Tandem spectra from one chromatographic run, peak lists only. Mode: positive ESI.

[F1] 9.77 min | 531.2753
85.022 <4%>, 97.063 <3%>, 111.040 <4%>, 119.082 <100%>, 120.086 <15%>, 123.039 <12%>, 133.062 <13%>, 137.054 <5%>, 157.097 <4%>, 184.074 <3%>, 193.083 <3%>, 195.102 <3%>, 253.108 <3%>, 263.129 <8%>, 267.119 <4%>, 291.111 <3%>

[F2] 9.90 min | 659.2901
123.038 <4%>, 137.054 <6%>, 179.062 <3%>, 197.077 <4%>, 209.074 <3%>, 223.096 <2%>, 237.109 <3%>, 239.125 <2%>, 267.123 <3%>, 281.139 <3%>, 325.164 <2%>, 337.155 <2%>, 345.208 <4%>, 351.225 <4%>, 352.233 <3%>, 363.216 <3%>, 385.190 <5%>, 403.317 <2%>, 583.253 <2%>, 639.312 <2%>, 657.400 <2%>, 659.286 <100%>

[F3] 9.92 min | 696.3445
123.036 <3%>, 137.055 <3%>, 147.115 <2%>, 165.049 <3%>, 197.076 <4%>, 323.147 <3%>, 337.027 <8%>, 391.171 <2%>, 393.086 <17%>, 425.214 <3%>, 449.152 <3%>, 525.181 <13%>, 526.191 <4%>, 581.245 <58%>, 582.246 <23%>, 583.244 <5%>, 637.306 <27%>, 638.309 <13%>, 659.288 <100%>, 660.291 <28%>, 661.304 <3%>, 677.306 <3%>

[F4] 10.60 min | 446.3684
111.077 <17%>, 444.236 <17%>, 446.369 <100%>

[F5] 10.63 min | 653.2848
99.022 <30%>, 121.060 <6%>, 123.038 <14%>, 147.115 <21%>, 197.002 <7%>, 197.077 <7%>, 237.108 <8%>, 255.024 <10%>, 273.035 <10%>, 311.088 <6%>, 329.096 <51%>, 330.106 <10%>, 353.001 <48%>, 409.066 <85%>, 410.069 <18%>, 485.094 <14%>, 541.157 <68%>, 542.162 <20%>, 597.219 <100%>, 598.224 <35%>, 599.224 <10%>, 653.285 <44%>

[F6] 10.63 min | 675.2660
123.039 <16%>, 137.051 <12%>, 181.078 <10%>, 182.083 <7%>, 184.073 <22%>, 209.077 <7%>, 237.112 <8%>, 253.109 <6%>, 255.122 <13%>, 295.187 <6%>, 311.147 <5%>, 369.192 <7%>, 386.193 <5%>, 407.144 <63%>, 408.144 <15%>, 409.061 <7%>, 599.224 <6%>, 671.485 <5%>, 673.518 <7%>, 675.266 <100%>

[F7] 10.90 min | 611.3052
123.038 <21%>, 126.052 <7%>, 137.054 <10%>, 138.053 <83%>, 165.051 <6%>, 168.064 <18%>, 179.069 <8%>, 181.082 <16%>, 184.077 <6%>, 195.097 <8%>, 197.079 <9%>, 204.086 <19%>, 209.076 <8%>, 237.110 <6%>, 251.126 <7%>, 252.270 <13%>, 253.151 <6%>, 255.121 <6%>, 264.270 <100%>, 265.274 <23%>, 266.281 <7%>, 282.280 <24%>

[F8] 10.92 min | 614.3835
123.040 <19%>, 126.053 <15%>, 137.055 <9%>, 138.053 <79%>, 139.070 <7%>, 144.063 <14%>, 168.063 <28%>, 181.084 <9%>, 186.075 <8%>, 195.099 <7%>, 204.086 <15%>, 223.095 <6%>, 237.111 <8%>, 252.269 <14%>, 253.107 <6%>, 255.120 <9%>, 264.270 <100%>, 265.272 <9%>, 282.279 <10%>, 283.281 <5%>, 325.162 <6%>, 520.505 <14%>

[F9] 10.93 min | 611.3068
99.040 <7%>, 123.040 <19%>, 126.053 <11%>, 137.055 <13%>, 138.053 <78%>, 168.066 <9%>, 179.067 <7%>, 181.087 <8%>, 186.073 <9%>, 193.083 <12%>, 204.082 <7%>, 223.093 <9%>, 237.107 <7%>, 249.111 <7%>, 251.124 <7%>, 252.272 <14%>, 264.270 <100%>, 265.275 <13%>, 282.281 <21%>, 309.138 <7%>, 367.172 <7%>, 520.514 <7%>

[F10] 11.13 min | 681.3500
184.072 <1%>, 215.143 <2%>, 223.051 <6%>, 271.207 <4%>, 279.115 <8%>, 280.117 <2%>, 297.125 <1%>, 335.177 <4%>, 336.183 <1%>, 397.061 <1%>, 453.123 <7%>, 454.128 <1%>, 509.187 <19%>, 510.190 <5%>, 511.190 <1%>, 565.248 <6%>, 566.251 <2%>, 621.313 <4%>, 622.313 <1%>, 643.294 <100%>, 644.297 <24%>, 645.298 <3%>

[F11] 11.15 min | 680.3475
123.038 <7%>, 181.083 <2%>, 184.072 <24%>, 185.075 <6%>, 193.079 <2%>, 215.143 <4%>, 223.051 <12%>, 241.062 <2%>, 255.122 <2%>, 271.206 <9%>, 279.115 <10%>, 335.180 <8%>, 453.122 <10%>, 454.124 <2%>, 509.186 <23%>, 510.186 <6%>, 511.187 <2%>, 565.246 <6%>, 621.309 <7%>, 622.311 <3%>, 643.292 <100%>, 644.296 <20%>

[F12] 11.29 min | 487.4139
99.041 <4%>, 121.059 <9%>, 123.039 <20%>, 181.080 <5%>, 183.064 <4%>, 195.097 <4%>, 197.078 <6%>, 255.118 <5%>, 485.395 <14%>, 487.415 <100%>

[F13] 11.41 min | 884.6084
123.039 <6%>, 137.055 <5%>, 181.080 <2%>, 184.073 <3%>, 195.102 <1%>, 197.075 <1%>, 209.079 <2%>, 211.097 <1%>, 223.090 <2%>, 234.125 <1%>, 251.125 <3%>, 253.104 <2%>, 277.148 <1%>, 341.158 <1%>, 351.173 <2%>, 353.163 <1%>, 367.175 <2%>, 479.247 <1%>, 493.343 <2%>, 605.550 <1%>, 722.548 <1%>, 884.609 <100%>

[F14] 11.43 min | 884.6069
123.037 <2%>, 137.056 <1%>, 181.080 <1%>, 184.070 <1%>, 193.083 <1%>, 209.080 <1%>, 235.093 <1%>, 237.108 <1%>, 255.120 <1%>, 295.150 <1%>, 309.171 <1%>, 311.146 <1%>, 323.145 <1%>, 333.212 <1%>, 353.155 <1%>, 365.113 <1%>, 369.189 <1%>, 391.237 <1%>, 443.223 <1%>, 465.211 <1%>, 722.567 <1%>, 884.606 <100%>

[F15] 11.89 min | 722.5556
123.038 <25%>, 137.053 <8%>, 181.079 <6%>, 184.071 <21%>, 193.082 <13%>, 195.099 <8%>, 197.081 <10%>, 209.077 <18%>, 211.089 <6%>, 221.114 <8%>, 235.098 <6%>, 237.110 <8%>, 255.123 <8%>, 329.162 <6%>, 339.175 <6%>, 353.158 <6%>, 365.197 <6%>, 367.174 <7%>, 397.187 <7%>, 399.202 <8%>, 540.469 <6%>, 722.556 <100%>

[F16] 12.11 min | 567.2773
123.040 <20%>, 137.053 <15%>, 164.079 <8%>, 177.088 <9%>, 181.082 <11%>, 193.083 <12%>, 197.079 <10%>, 209.079 <13%>, 223.098 <12%>, 251.124 <11%>, 255.121 <10%>, 265.107 <9%>, 267.120 <11%>, 282.281 <100%>, 293.132 <11%>, 309.167 <19%>, 309.331 <15%>, 310.310 <78%>, 311.313 <18%>, 323.147 <11%>, 325.161 <12%>, 327.338 <14%>

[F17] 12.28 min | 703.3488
123.039 <15%>, 137.054 <15%>, 181.082 <13%>, 184.071 <35%>, 193.082 <9%>, 195.096 <8%>, 197.075 <8%>, 209.080 <6%>, 211.093 <7%>, 223.093 <9%>, 237.112 <5%>, 251.126 <7%>, 253.110 <6%>, 255.122 <12%>, 269.137 <7%>, 309.169 <6%>, 329.153 <6%>, 343.169 <8%>, 699.492 <6%>, 699.596 <6%>, 701.431 <100%>, 701.563 <11%>

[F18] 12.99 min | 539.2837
123.039 <12%>, 137.053 <5%>, 163.070 <3%>, 179.065 <3%>, 181.082 <6%>, 193.079 <3%>, 195.098 <3%>, 209.072 <4%>, 221.112 <3%>, 223.096 <6%>, 236.234 <2%>, 237.110 <4%>, 252.269 <12%>, 253.272 <5%>, 264.269 <100%>, 265.273 <19%>, 277.143 <3%>, 279.121 <3%>, 282.279 <16%>, 283.285 <3%>, 307.154 <4%>, 323.146 <4%>

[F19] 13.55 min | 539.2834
123.037 <11%>, 137.057 <3%>, 153.049 <3%>, 163.070 <3%>, 181.083 <4%>, 193.080 <5%>, 195.096 <3%>, 209.077 <5%>, 223.097 <3%>, 237.108 <5%>, 255.125 <3%>, 267.118 <4%>, 279.120 <6%>, 281.296 <12%>, 282.280 <100%>, 283.282 <16%>, 284.287 <4%>, 293.136 <6%>, 293.173 <3%>, 295.151 <4%>, 299.307 <11%>, 537.279 <3%>

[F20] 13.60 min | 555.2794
121.059 <31%>, 123.038 <100%>, 137.054 <44%>, 165.047 <19%>, 177.089 <16%>, 179.068 <19%>, 181.082 <79%>, 193.082 <57%>, 195.098 <33%>, 197.073 <20%>, 221.114 <16%>, 223.096 <22%>, 237.109 <48%>, 251.126 <20%>, 253.104 <21%>, 253.146 <18%>, 295.150 <21%>, 311.146 <21%>, 313.163 <17%>, 351.186 <16%>, 552.638 <26%>, 555.288 <17%>

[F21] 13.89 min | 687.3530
123.038 <40%>, 137.054 <19%>, 181.083 <27%>, 193.084 <10%>, 197.079 <24%>, 223.093 <17%>, 235.132 <10%>, 237.110 <18%>, 253.139 <11%>, 255.120 <26%>, 295.151 <10%>, 307.151 <10%>, 311.150 <12%>, 313.168 <14%>, 325.161 <17%>, 327.144 <10%>, 329.156 <26%>, 341.159 <14%>, 351.177 <11%>, 369.184 <14%>, 385.187 <14%>, 685.437 <100%>

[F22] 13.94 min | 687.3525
123.038 <45%>, 137.053 <20%>, 181.080 <30%>, 193.084 <12%>, 195.096 <10%>, 209.076 <16%>, 211.093 <12%>, 223.093 <12%>, 251.124 <10%>, 255.120 <30%>, 267.119 <11%>, 271.116 <11%>, 295.150 <10%>, 325.163 <9%>, 327.142 <10%>, 329.157 <21%>, 341.158 <11%>, 369.188 <10%>, 385.183 <15%>, 387.201 <13%>, 683.604 <10%>, 685.435 <100%>

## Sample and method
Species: Homo sapiens
MS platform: maXis
Clinical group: cystic fibrosis
Method: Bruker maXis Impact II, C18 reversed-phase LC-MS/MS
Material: sputum
Extract: ethyl acetate and methanol
Data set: Longitudinal CF Sputum Samples
Keywords: Cystic Fibrosis
